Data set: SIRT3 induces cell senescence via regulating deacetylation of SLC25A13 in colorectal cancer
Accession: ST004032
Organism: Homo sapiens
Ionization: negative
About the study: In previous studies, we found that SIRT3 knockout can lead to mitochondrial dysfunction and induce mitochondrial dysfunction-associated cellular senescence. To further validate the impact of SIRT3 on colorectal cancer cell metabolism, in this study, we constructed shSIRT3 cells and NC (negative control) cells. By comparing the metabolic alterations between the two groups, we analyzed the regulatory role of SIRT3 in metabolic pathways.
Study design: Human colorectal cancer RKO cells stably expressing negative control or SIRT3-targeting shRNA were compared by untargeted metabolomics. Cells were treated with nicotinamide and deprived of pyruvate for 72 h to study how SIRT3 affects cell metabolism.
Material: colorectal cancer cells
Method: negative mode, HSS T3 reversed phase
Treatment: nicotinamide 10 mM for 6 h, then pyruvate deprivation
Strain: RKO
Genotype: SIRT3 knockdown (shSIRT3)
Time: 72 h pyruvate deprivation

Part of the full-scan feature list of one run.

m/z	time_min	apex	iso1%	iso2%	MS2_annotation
758.8631	0.75	1.2e7	12	-
928.8317	0.75	1.1e7	18	-
826.8507	0.75	9.6e6	15	-
894.8377	0.75	7.6e6	14	-
698.8632	0.75	6.5e6	19	-
766.8503	0.75	6.1e6	-	-
962.8248	0.75	5.3e6	19	-
902.8245	0.75	4.6e6	28	-
970.8119	0.75	3.8e6	27	-
944.8051	0.75	3.3e6	26	-
1038.7993	0.75	3.1e6	35	-
861.3458	0.75	2.9e6	92	-
827.3523	0.75	2.6e6	57	-
657.3842	0.75	2.5e6	-	-
630.8759	0.75	2.3e6	-	-
316.9465	0.76	1.1e8	6	2
384.9338	0.76	9.2e7	7	-
248.9592	0.76	9.2e7	5	-
452.9211	0.76	8.6e7	8	3
520.9082	0.76	6.8e7	10	4
588.8954	0.76	6.4e7	10	5
180.9713	0.76	4.0e7	4	1
536.8820	0.76	1.3e7	-	-
604.8692	0.76	1.3e7	-	-
690.8760	0.76	1.2e7	18	-
468.8948	0.76	1.2e7	7	7
672.8564	0.76	9.5e6	-	-
400.9076	0.76	9.1e6	7	-
740.8437	0.76	8.9e6	-	-
996.8189	0.76	8.8e6	20	-
622.8888	0.76	7.7e6	-	-
332.9205	0.76	7.4e6	7	-
732.8569	0.76	7.3e6	20	-
800.8439	0.76	7.0e6	18	-
808.8310	0.76	6.9e6	21	12
868.8310	0.76	6.1e6	18	-
834.8377	0.76	5.9e6	26	-
876.8181	0.76	5.1e6	18	9
664.8696	0.76	4.7e6	16	-
1030.8122	0.76	4.3e6	-	-
936.8189	0.76	4.1e6	28	-
264.9333	0.76	4.1e6	-	-
725.3713	0.76	3.9e6	124	-
691.3778	0.76	3.6e6	58	-
1004.8058	0.76	3.5e6	-	-
793.3587	0.76	3.5e6	112	-
759.3650	0.76	3.3e6	46	-
88.9862	0.76	3.0e6	-	-
1012.7917	0.76	2.5e6	31	-
733.3596	0.76	2.3e6	64	-
767.3530	0.76	2.2e6	-	-
774.8369	0.76	2.1e6	-	-
360.9696	0.78	2.3e6	-	-
164.9553	0.79	5.4e7	-	-
306.9180	0.79	5.4e6	-	-
374.9048	0.79	3.6e6	-	-
222.9143	0.81	8.5e6	-	-
302.8551	0.81	5.6e6	-	-
238.9305	0.81	5.2e6	-	-
362.8106	0.81	4.0e6	-	-
304.8521	0.81	3.4e6	-	-
224.9114	0.81	2.6e6	-	-
102.9550	0.82	7.0e7	-	-
104.9520	0.82	2.4e7	-	-
286.8605	0.82	1.8e7	-	-
228.9016	0.82	1.2e7	-	-
234.8676	0.82	1.1e7	-	-
160.9137	0.82	9.7e6	-	-
346.8159	0.82	9.3e6	-	-
296.8891	0.82	9.0e6	-	-
236.8646	0.82	7.5e6	-	-
230.8987	0.82	7.4e6	-	-
170.9426	0.82	7.3e6	-	-
298.8862	0.82	5.8e6	-	-
280.8732	0.82	5.3e6	-	-
404.7743	0.82	4.2e6	-	-
360.8136	0.82	4.1e6	-	-
294.8232	0.82	3.9e6	-	-
292.8057	0.82	3.6e6	-	-
282.8703	0.82	3.0e6	-	-
172.9397	0.82	2.4e6	-	-
92.9262	0.83	1.6e8	-	-
278.8286	0.83	2.8e7	-	-
276.8315	0.83	2.2e7	-	-
96.9203	0.83	1.9e7	-	-
150.8848	0.83	1.7e7	-	-
218.8727	0.83	1.5e7	-	-
220.8698	0.83	1.4e7	-	-
280.8257	0.83	1.3e7	-	-
336.7873	0.83	1.1e7	-	-
338.7841	0.83	6.8e6	-	-
162.9108	0.83	6.7e6	-	-
334.7901	0.83	6.6e6	-	-
294.8025	0.83	5.0e6	-	-
225.0603	0.83	4.8e6	-	-
222.8668	0.83	4.6e6	-	-
454.7014	0.83	3.9e6	-	-
396.7425	0.83	3.4e6	-	-
464.7298	0.83	3.0e6	-	-
282.8228	0.83	2.9e6	-	-
570.6179	0.83	2.7e6	-	-
352.7610	0.83	2.5e6	-	-
110.8971	0.83	2.5e6	-	-
512.6601	0.83	2.5e6	-	-
340.7811	0.83	2.4e6	-	-
510.6633	0.83	2.3e6	-	-
354.7788	0.83	2.3e6	-	-
568.6213	0.83	2.2e6	-	-
154.0605	0.85	8.6e6	-	-
452.7044	0.85	5.0e6	-	-
394.7457	0.85	4.7e6	-	-
350.7847	0.85	3.5e6	-	-
124.0055	0.85	3.3e6	-	-
470.6956	0.85	3.1e6	-	-
392.7507	0.85	2.6e6	-	-
578.5601	0.85	2.5e6	-	-
408.7431	0.85	2.2e6	-	-
450.7080	0.85	2.2e6	-	-
456.6986	0.85	2.1e6	-	-
268.8000	0.86	3.9e7	-	-
270.7970	0.86	2.6e7	-	-
266.8029	0.86	2.5e7	-	-
152.8819	0.86	2.2e7	-	-
326.7584	0.86	1.4e7	-	-
210.8409	0.86	1.4e7	-	-
208.8439	0.86	1.1e7	-	-
328.7555	0.86	1.1e7	-	-
388.7585	0.86	8.7e6	-	-
272.7941	0.86	8.5e6	-	-
212.8380	0.86	7.3e6	-	-
154.8790	0.86	7.1e6	-	-
384.7169	0.86	7.1e6	-	-
324.7614	0.86	6.8e6	-	-
502.6308	0.86	6.5e6	-	-
386.7141	0.86	6.2e6	-	-
284.7739	0.86	6.1e6	-	-
560.5889	0.86	6.0e6	-	-
444.6723	0.86	6.0e6	-	-
386.7616	0.86	5.9e6	-	-
390.7557	0.86	5.4e6	-	-
562.5860	0.86	5.2e6	-	-
330.7525	0.86	4.8e6	-	-
442.6753	0.86	4.7e6	-	-
558.5918	0.86	4.7e6	-	-
500.6336	0.86	4.4e6	-	-
286.7710	0.86	4.3e6	-	-
410.7402	0.86	4.3e6	-	-
504.6280	0.86	4.3e6	-	-
468.6986	0.86	4.0e6	-	-
446.6694	0.86	3.8e6	-	-
282.7768	0.86	3.8e6	-	-
108.9001	0.86	3.6e6	-	-
388.7111	0.86	3.6e6	-	-
506.6725	0.86	3.2e6	-	-
173.1028	0.86	3.0e6	-	-
576.5631	0.86	2.8e6	-	-
504.6756	0.86	2.7e6	-	-
526.6571	0.86	2.7e6	32	109
342.7322	0.86	2.7e6	-	-
412.7372	0.86	2.6e6	-	-
344.7293	0.86	2.5e6	-	-
382.7199	0.86	2.4e6	-	-
564.5833	0.86	2.4e6	-	-
400.6907	0.86	2.3e6	-	-
518.6046	0.86	2.2e6	-	-
78.9572	0.87	4.9e7	-	-
145.0601	0.87	2.9e7	6	-
132.0284	0.87	1.3e7	-	-
330.8000	0.87	1.1e7	-	-
270.8445	0.87	1.1e7	-	-
272.8416	0.87	1.1e7	-	-
118.0491	0.87	1.0e7	-	-
328.8030	0.87	8.1e6	-	-
332.7970	0.87	5.3e6	-	-
274.8387	0.87	4.1e6	-	-
176.0080	0.87	3.3e6	-	-
131.0444	0.87	3.1e6	-	-
203.0190	0.87	2.9e6	-	-
181.0369	0.87	2.3e6	-	-
215.0314	0.89	1.2e8	7	34
204.0030	0.89	5.6e7	6	30
225.9851	0.89	3.1e7	5	33
102.0542	0.89	2.8e7	-	-
212.8855	0.89	1.6e7	-	-
162.8373	0.89	1.6e7	-	-
160.8402	0.89	1.5e7	-	-
283.9440	0.89	1.1e7	-	-
168.0261	0.89	8.5e6	-	-
403.9024	0.89	5.9e6	-	-
285.9411	0.89	5.6e6	-	-
164.8344	0.89	4.7e6	-	-
165.0388	0.89	4.6e6	-	-
217.0469	0.89	4.4e6	-	-
261.9621	0.89	4.4e6	-	-
248.8624	0.89	4.3e6	-	-
214.0472	0.89	4.2e6	-	-
250.8595	0.89	4.1e6	-	-
337.0617	0.89	3.7e6	-	-
405.8992	0.89	3.7e6	-	-
347.9409	0.89	3.4e6	-	-
263.9592	0.89	3.0e6	-	-
275.0529	0.89	3.0e6	-	-
292.0713	0.89	2.8e6	-	-
174.0442	0.89	2.6e6	-	-
146.0380	0.89	2.6e6	-	-
341.9023	0.89	2.5e6	-	-
359.0435	0.89	2.4e6	-	-
140.0100	0.89	2.3e6	-	-
450.7585	0.89	2.3e6	-	-
266.0037	0.90	3.8e7	6	-
245.0421	0.90	3.2e7	6	21
128.0335	0.90	2.8e7	7	-
147.0474	0.90	2.1e7	16	-
195.0495	0.90	1.8e7	9	-
244.0216	0.90	1.4e7	9	-
134.9415	0.90	1.3e7	-	-
187.0363	0.90	1.3e7	-	-
345.9439	0.90	8.7e6	-	-
287.9856	0.90	8.2e6	-	-
385.9622	0.90	7.2e6	-	-
315.0799	0.90	6.3e6	-	-
189.0333	0.90	4.7e6	-	-
407.9440	0.90	4.2e6	-	-
465.9025	0.90	3.7e6	-	-
443.9206	0.90	3.5e6	-	-
323.9621	0.90	3.1e6	-	-
136.9158	0.90	3.0e6	-	-
323.0778	0.90	2.9e6	-	-
505.9205	0.90	2.7e6	-	-
381.9205	0.90	2.7e6	-	-
241.9592	0.90	2.4e6	-	-
135.0281	0.92	3.0e7	5	-
102.0542	0.92	2.6e7	-	-
156.9235	0.92	1.9e7	-	-
152.9940	0.92	9.9e6	-	-
300.0478	0.92	5.7e6	-	-
363.9804	0.92	4.7e6	-	-
392.8000	0.92	3.4e6	-	-
333.0580	0.92	3.4e6	-	-
295.0829	0.92	3.1e6	-	-
96.9678	0.93	1.5e8	-	-
154.9265	0.93	5.7e7	-	-
132.9445	0.93	3.9e7	-	-
216.9271	0.93	3.1e7	-	-
194.9450	0.93	2.3e7	-	-
171.0047	0.93	2.1e7	4	-
274.8861	0.93	1.6e7	-	-
336.8861	0.93	1.4e7	-	-
259.0213	0.93	1.3e7	-	-
134.9415	0.93	1.3e7	-	-
314.9042	0.93	1.2e7	-	-
176.9343	0.93	1.0e7	-	-
332.8445	0.93	7.8e6	-	-
229.0105	0.93	6.8e6	-	-
394.8443	0.93	6.6e6	-	-
276.8830	0.93	6.4e6	-	-
198.9164	0.93	5.9e6	-	-
334.8415	0.93	5.2e6	-	-
456.8446	0.93	4.8e6	-	-
434.8625	0.93	4.7e6	-	-
252.9040	0.93	4.3e6	-	-
390.8030	0.93	3.6e6	-	-
290.9641	0.93	3.2e6	-	-
228.9637	0.93	3.0e6	-	-
316.9798	0.93	2.9e6	-	-
259.8070	0.93	2.9e6	-	-
452.8029	0.93	2.8e6	-	-
257.8100	0.93	2.7e6	-	-
396.8409	0.93	2.6e6	-	-
378.9798	0.93	2.5e6	-	-
412.8807	0.93	2.5e6	-	-
110.9834	0.93	2.4e6	-	-
256.0582	0.94	7.6e7	10	34
289.0319	0.94	4.7e6	11	-
88.9862	0.94	2.5e6	-	-
268.9823	0.94	2.1e6	-	-
185.0206	0.96	2.2e7	5	30
250.0921	0.96	4.3e6	-	-
308.0976	0.97	8.2e7	13	-
278.0870	0.97	1.4e7	-	-
176.0548	0.97	1.0e7	-	-
166.9734	0.97	8.4e6	-	-
366.0558	0.97	6.5e6	-	-
344.0740	0.97	5.8e6	-	-
406.0741	0.97	5.4e6	-	-
158.0441	0.97	3.6e6	-	-
428.0558	0.97	3.2e6	-	-
213.0156	0.97	2.5e6	-	-
190.0705	0.97	2.4e6	-	-
606.0725	0.99	2.9e8	20	-
323.0273	0.99	8.6e7	10	2
611.1423	0.99	3.2e7	22	14
628.0537	0.99	2.8e7	-	-
105.0175	0.99	1.9e7	-	-
421.0040	0.99	1.3e7	-	-
726.0305	0.99	1.1e7	20	-
243.0610	0.99	8.3e6	-	-
633.1242	0.99	8.3e6	-	-
362.0494	0.99	8.0e6	-	-
210.9999	0.99	7.0e6	-	-
380.9858	0.99	6.6e6	-	-
88.0385	0.99	5.9e6	-	-
579.0248	0.99	5.2e6	-	-
306.0753	0.99	4.8e6	-	-
346.0544	0.99	4.6e6	-	-
347.0383	0.99	4.1e6	-	-
168.9890	0.99	3.5e6	-	-
442.9858	0.99	3.4e6	-	-
281.0534	0.99	3.1e6	-	-
203.0659	0.99	3.1e6	-	-
426.0214	0.99	2.7e6	-	-
278.0538	0.99	2.5e6	-	-
115.0018	1.01	7.5e6	6	-
182.9579	1.01	3.1e6	-	-
133.0124	1.03	1.3e8	5	1
124.9991	1.03	1.5e7	-	-
252.9719	1.03	8.2e6	-	-	C4H7NaO9P-
190.9713	1.03	5.6e6	-	-
199.0362	1.03	4.2e6	-	-
289.0167	1.03	2.7e6	-	-
274.9540	1.03	2.6e6	-	-
192.9684	1.03	2.5e6	-	-
80.9730	1.03	2.2e6	-	-
212.9534	1.03	2.1e6	-	-
96.9677	1.04	8.9e7	-	-
78.9572	1.04	4.5e7	-	-
336.8861	1.04	4.5e6	-	-
272.8415	1.04	3.2e6	-	-
332.8445	1.04	3.0e6	-	-
270.8444	1.04	2.6e6	-	-
206.9661	1.09	3.4e6	-	-
184.9840	1.12	2.3e7	4	-
160.8402	1.12	1.4e7	-	-
128.0335	1.12	3.6e6	-	-
304.9433	1.12	2.7e6	-	-
197.8064	1.13	8.7e7	-	-
195.8095	1.13	6.5e7	2	1
199.8035	1.13	4.2e7	2	23
193.8141	1.13	4.0e6	-	-
404.0520	1.15	3.5e6	13	7
426.0339	1.16	4.2e6	12	-
128.0335	1.29	3.9e6	-	-
205.8382	1.37	4.1e6	-	-
207.8353	1.37	3.9e6	-	-
92.9262	1.37	3.9e6	-	-
96.9677	1.38	1.7e7	-	-
338.9874	1.38	7.6e6	9	-
322.0433	1.40	1.0e7	10	2
160.8402	1.43	9.0e6	-	-
112.9837	1.45	6.2e7	2	-
128.0335	1.45	3.7e6	-	-
89.0225	1.46	7.5e7	-	-
146.0441	1.48	5.1e6	-	-
213.8878	1.49	3.9e6	4	63
146.9812	1.49	3.5e6	5	41
88.9862	1.51	1.2e7	-	-
134.0454	1.53	2.9e6	-	-
88.9862	1.59	1.5e7	-	-
178.9187	1.59	3.0e6	-	-
96.9582	1.59	2.5e6	-	-
90.0259	1.60	6.8e6	-	-
87.0069	1.60	4.8e6	-	-
89.0225	1.63	2.2e8	0	1
134.0454	1.65	6.9e6	6	-
201.0365	1.67	7.4e6	8	-
231.9663	1.67	6.1e6	4	-
157.0101	1.67	3.9e6	6	-
199.0362	1.67	3.3e6	7	-
89.0226	1.68	2.3e8	0	1
188.0143	1.68	2.8e6	-	-
232.9743	1.68	2.2e6	-	-
240.0726	1.70	1.1e7	9	-
90.0259	1.70	7.1e6	-	-
186.0172	1.71	8.5e6	-	-
117.0175	1.71	2.2e6	-	-
88.9862	1.73	1.8e7	-	-
150.0404	1.74	8.7e7	6	-
133.0139	1.74	4.2e6	6	-
196.0461	1.74	3.1e6	7	-
96.9582	1.76	2.6e6	-	-
218.0282	1.76	2.2e6	8	-
111.0182	1.81	3.3e7	5	-
323.0274	1.84	5.4e7	10	2
195.8093	1.86	2.1e6	-	-
96.9677	1.87	5.6e6	-	-
197.8064	1.87	2.7e6	-	-
630.1101	1.91	3.1e6	24	7
243.0611	1.96	1.2e7	11	2	Pseudouridine, C9H12N2O6 [M-H]-
306.0754	2.07	2.0e8	11	4
328.0572	2.07	9.9e6	10	2
613.1581	2.07	9.6e6	25	10
338.0651	2.07	5.6e6	12	4
666.0692	2.07	3.5e6	-	-
667.0763	2.07	3.1e6	20	35
272.0878	2.07	2.7e6	11	-
359.9946	2.09	4.4e6	12	36
635.1399	2.09	3.8e6	24	8
358.9867	2.10	2.3e6	-	-
88.9862	2.12	1.3e7	-	-
89.0226	2.15	3.6e7	-	-
